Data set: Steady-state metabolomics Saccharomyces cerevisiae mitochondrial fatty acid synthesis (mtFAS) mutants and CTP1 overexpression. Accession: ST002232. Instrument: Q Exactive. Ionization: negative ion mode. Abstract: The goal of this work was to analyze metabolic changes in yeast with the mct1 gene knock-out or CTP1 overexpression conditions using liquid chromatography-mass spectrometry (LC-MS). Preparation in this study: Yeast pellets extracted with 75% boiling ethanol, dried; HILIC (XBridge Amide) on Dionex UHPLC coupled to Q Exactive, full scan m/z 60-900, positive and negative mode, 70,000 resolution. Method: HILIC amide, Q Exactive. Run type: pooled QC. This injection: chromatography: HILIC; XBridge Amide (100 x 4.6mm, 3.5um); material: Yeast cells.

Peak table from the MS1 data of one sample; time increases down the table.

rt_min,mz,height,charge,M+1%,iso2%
6.86,231.077,1.6e6,1,16,-
6.86,280.012,1.3e6,-,-,-
6.86,319.023,1.1e6,-,-,-
6.86,463.092,9.6e5,-,-,-
6.87,159.093,4.6e6,-,-,-
6.87,142.066,2.3e6,1,13,-
6.87,589.160,1.0e6,-,-,-
6.88,148.049,3.1e6,-,-,-
6.88,239.940,1.9e6,-,-,-
6.89,353.014,4.2e6,-,-,-
6.89,103.056,1.4e6,-,-,-
6.89,258.949,1.4e6,-,-,-
6.89,555.176,1.1e6,1,46,-
6.89,315.058,6.6e6,1,13,-
6.89,257.951,5.4e6,1,18,-
6.89,254.956,3.2e6,1,9,-
6.89,236.946,1.1e6,-,-,-
6.90,70.030,1.5e6,-,-,-
6.90,114.033,1.3e6,-,-,-
6.90,204.080,1.1e6,-,-,-
6.90,417.035,1.4e6,-,-,-
6.91,114.020,6.4e6,1,6,-
6.91,390.097,2.0e6,-,-,-
6.91,411.107,1.9e6,-,-,-
6.91,378.024,1.2e6,-,-,-
6.91,158.023,1.6e6,-,-,-
6.92,130.083,2.1e6,-,-,-
6.92,155.010,1.2e6,-,-,-
6.92,128.030,1.1e6,-,-,-
6.92,394.091,1.1e6,-,-,-
6.92,96.009,1.9e6,-,-,-
6.92,351.086,1.1e6,-,-,-
6.93,324.024,9.5e5,-,-,-
6.93,344.040,1.3e6,-,-,-
6.93,349.034,2.0e6,-,-,-
6.93,308.051,1.8e6,-,-,-
6.94,388.045,1.5e6,-,-,-
6.94,379.053,1.9e6,-,-,-
6.95,178.884,1.1e6,-,-,-
6.95,357.070,1.0e6,-,-,-
6.95,395.026,1.0e6,-,-,-
6.95,248.077,1.9e6,-,-,-
6.95,296.968,1.3e6,-,-,-
6.96,279.060,2.9e6,-,-,-
6.96,295.034,2.0e6,-,-,-
6.96,82.030,1.1e6,-,-,-
6.96,399.083,1.1e6,-,-,-
6.96,280.952,1.8e6,-,-,-
6.96,315.050,5.7e6,-,-,-
6.96,317.045,2.1e6,-,-,-
6.96,201.042,2.0e6,-,-,-
6.96,247.093,1.6e6,-,-,-
6.97,106.041,3.7e6,-,-,-
6.97,281.112,2.1e6,-,-,-
6.98,287.052,5.2e6,1,15,-
6.98,82.030,1.1e6,-,-,-
6.98,350.062,1.1e6,-,-,-
6.99,209.950,5.4e6,-,-,-
6.99,482.180,2.5e6,-,-,-
6.99,228.960,2.2e6,-,-,-
6.99,235.015,1.3e6,-,-,-
6.99,297.086,1.1e6,-,-,-
6.99,225.966,1.0e6,-,-,-
6.99,135.895,1.8e6,-,-,-
6.99,98.025,1.2e6,-,-,-
7.00,136.892,5.6e6,-,-,-
7.00,242.003,4.1e6,-,-,-
7.00,131.085,3.6e6,-,-,-
7.00,284.015,1.1e6,-,-,-
7.00,484.176,1.0e6,-,-,-
7.00,106.041,2.4e6,-,-,-
7.00,521.191,1.6e6,-,-,-
7.01,132.092,3.8e6,-,-,-
7.01,317.101,6.7e6,-,-,-
7.01,453.191,2.9e6,-,-,-
7.01,455.189,1.8e6,-,-,-
7.02,363.107,3.2e6,-,-,-
7.02,362.103,2.2e6,-,-,-
7.02,451.194,1.7e6,-,-,-
7.02,365.102,1.7e6,-,-,-
7.02,213.013,2.3e6,-,-,-
7.03,106.041,6.8e6,-,-,-
7.03,360.107,4.8e6,-,-,-
7.03,171.067,1.3e6,-,-,-
7.03,132.057,1.2e6,-,-,-
7.03,91.030,1.2e6,-,-,-
7.03,120.057,1.0e6,-,-,-
7.03,153.031,6.8e6,-,-,-
7.03,115.921,5.8e6,-,-,-
7.03,100.934,3.3e6,-,-,-
7.03,132.868,2.0e6,-,-,-
7.03,99.926,1.3e6,-,-,-
7.03,134.865,1.3e6,-,-,-
7.03,183.041,9.8e5,-,-,-
7.03,354.076,9.7e5,-,-,-
7.03,414.246,1.8e6,-,-,-
7.03,134.048,1.2e6,-,-,-
7.03,318.105,1.0e6,-,-,-
7.04,299.138,6.5e6,-,-,-
7.04,379.118,2.8e6,-,-,-
7.04,343.172,1.3e6,-,-,-
7.05,450.191,6.2e6,-,-,-
7.05,131.085,3.9e6,1,10,-
7.05,319.097,2.5e6,-,-,-
7.05,452.189,1.2e6,-,-,-
7.05,215.065,1.1e6,-,-,-
7.05,353.078,1.0e6,-,-,-
7.05,229.013,9.9e5,-,-,-
7.05,131.095,6.4e6,-,-,-
7.06,146.966,1.9e6,-,-,-
7.06,106.041,4.2e6,-,-,-
7.07,117.929,1.4e6,-,-,-
7.07,194.906,2.1e6,-,-,-
7.07,212.090,2.2e6,-,-,-
7.08,246.028,1.8e6,-,-,-
7.08,106.041,2.7e6,-,-,-
7.08,130.098,1.3e6,-,-,-
7.10,306.049,1.4e6,-,-,-
7.10,758.046,1.5e6,-,-,-
7.11,198.075,1.3e6,-,-,-
7.15,111.020,1.0e6,-,-,-
7.17,106.041,2.5e6,-,-,-
7.20,111.020,9.6e5,-,-,-
7.21,106.041,1.6e6,-,-,-
7.23,111.020,1.0e6,-,-,-
7.25,282.084,4.1e6,-,-,-
7.29,272.099,1.0e6,-,-,-
7.31,131.095,1.4e6,-,-,-
7.32,242.003,2.0e6,1,8,-
7.35,227.961,1.2e6,-,-,-
7.36,219.077,3.1e6,1,14,-
7.39,111.020,9.6e5,-,-,-
7.41,111.020,1.0e6,-,-,-
7.42,113.025,2.9e6,-,-,-
7.43,106.041,1.7e6,-,-,-
7.43,89.025,7.1e6,-,-,-
7.44,187.073,1.0e6,1,9,-
7.47,131.035,1.2e6,-,-,-
7.49,111.020,1.1e6,1,5,-
7.49,106.041,1.1e6,-,-,-
7.51,217.030,5.3e6,-,-,-
7.51,149.047,1.6e6,-,-,-
7.51,319.077,1.9e6,1,12,-
7.51,150.040,1.6e6,-,-,-
7.52,71.014,5.2e6,-,-,-
7.52,161.046,3.9e6,-,-,-
7.52,101.025,3.0e6,1,6,-
7.52,119.035,2.2e6,-,-,-
7.52,230.047,1.4e6,-,-,-
7.52,111.020,1.0e6,-,-,-
7.53,328.107,6.9e6,1,13,5
7.53,106.041,1.3e6,-,-,-
7.53,100.041,1.1e6,-,-,-
7.53,335.051,1.0e6,-,-,-
7.54,143.035,3.5e6,-,-,-
7.54,180.060,1.1e6,-,-,-
7.54,128.030,1.1e6,-,-,-
7.54,113.036,9.4e5,-,-,-
7.54,113.025,6.7e6,-,-,-
7.54,85.030,2.1e6,-,-,-
7.55,131.035,1.7e6,1,8,-
7.56,149.047,1.5e6,-,-,-
7.57,87.009,1.6e6,-,-,-
7.57,111.020,9.8e5,-,-,-
7.57,128.032,1.9e6,-,-,-
7.57,299.068,1.8e6,1,13,5
7.58,130.040,1.0e6,1,9,-
7.59,213.013,2.9e6,-,-,-
7.60,106.041,2.1e6,-,-,-
7.60,134.895,1.5e6,-,-,-
7.60,85.004,9.7e5,-,-,-
7.61,279.060,3.5e6,-,-,-
7.61,309.102,2.8e6,1,19,-
7.61,227.961,1.6e6,-,-,-
7.63,106.041,2.3e6,-,-,-
7.65,128.032,1.8e6,-,-,-
7.66,106.041,3.0e6,1,5,3
7.68,216.036,1.1e6,-,-,-
7.70,75.009,1.5e6,-,-,-
7.73,85.030,1.2e6,-,-,-
7.74,109.041,2.5e6,1,7,-
7.74,91.030,2.0e6,-,-,-
7.74,132.057,2.0e6,-,-,-
7.74,83.025,1.7e6,-,-,-
7.74,145.052,1.5e6,-,-,-
7.74,130.041,1.4e6,-,-,-
7.74,107.037,1.2e6,-,-,-
7.74,148.052,1.1e6,-,-,-
7.74,171.068,1.1e6,-,-,-
7.74,120.057,1.1e6,-,-,-
7.74,124.052,9.9e5,-,-,-
7.74,157.052,9.8e5,-,-,-
7.74,105.046,9.8e5,-,-,-
7.74,118.041,9.7e5,-,-,-
7.74,134.036,9.6e5,-,-,-
7.75,128.040,1.2e6,-,-,-
7.77,202.988,1.0e6,-,-,-
7.78,187.010,9.5e5,-,-,-
7.78,201.026,4.4e6,-,-,-
7.79,217.003,3.6e6,-,-,-
